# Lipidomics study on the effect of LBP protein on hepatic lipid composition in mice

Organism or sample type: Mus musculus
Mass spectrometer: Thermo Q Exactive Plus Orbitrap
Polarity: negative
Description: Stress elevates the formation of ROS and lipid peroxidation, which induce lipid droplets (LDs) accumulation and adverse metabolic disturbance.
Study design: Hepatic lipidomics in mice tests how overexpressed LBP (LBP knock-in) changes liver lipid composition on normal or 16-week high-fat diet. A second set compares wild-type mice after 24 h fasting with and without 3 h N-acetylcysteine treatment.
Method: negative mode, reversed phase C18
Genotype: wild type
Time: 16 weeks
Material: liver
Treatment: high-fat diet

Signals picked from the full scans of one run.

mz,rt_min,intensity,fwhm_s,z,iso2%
283.226,19.58,4.2e4,41,-,-
241.944,19.60,1.8e5,157,-,-
214.989,19.60,4.0e4,22,-,-
334.136,19.62,7.1e4,180,-,-
406.815,19.62,4.8e4,161,-,-
380.792,19.62,4.0e4,68,-,-
312.868,19.64,4.4e4,18,-,-
376.901,19.64,4.2e4,22,-,-
231.916,19.67,2.6e5,130,-,-
311.825,19.67,1.1e5,104,-,-
320.836,19.67,5.0e4,8,-,-
225.148,19.67,4.9e4,109,-,-
378.795,19.69,5.4e4,72,-,-
596.161,19.69,5.0e4,116,-,-
1092.298,19.69,4.5e4,42,-,-
986.633,19.69,4.1e4,11,-,-
416.072,19.69,3.9e4,15,-,-
250.980,19.71,1.3e5,209,-,-
215.067,19.71,5.5e4,56,-,-
236.927,19.71,5.4e4,89,-,-
269.839,19.71,4.2e4,19,-,-
342.005,19.73,4.5e4,154,-,-
205.024,19.73,4.3e4,49,-,-
223.132,19.73,4.1e4,19,-,-
744.949,19.73,3.9e4,8,-,-
313.863,19.76,2.0e5,152,-,-
313.822,19.76,5.9e4,65,-,-
253.106,19.76,4.1e4,87,-,-
561.836,19.76,4.0e4,34,-,-
301.039,19.78,4.5e4,82,-,-
248.055,19.78,4.3e4,49,-,-
379.812,19.78,4.1e4,30,-,-
370.000,19.78,3.9e4,12,-,-
264.028,19.80,2.3e5,192,-,-
209.832,19.80,1.1e5,117,-,-
215.027,19.80,4.6e4,10,-,-
470.125,19.80,4.6e4,86,-,-
518.183,19.80,4.4e4,116,-,-
253.143,19.80,4.0e4,38,-,-
265.154,19.80,4.0e4,11,-,-
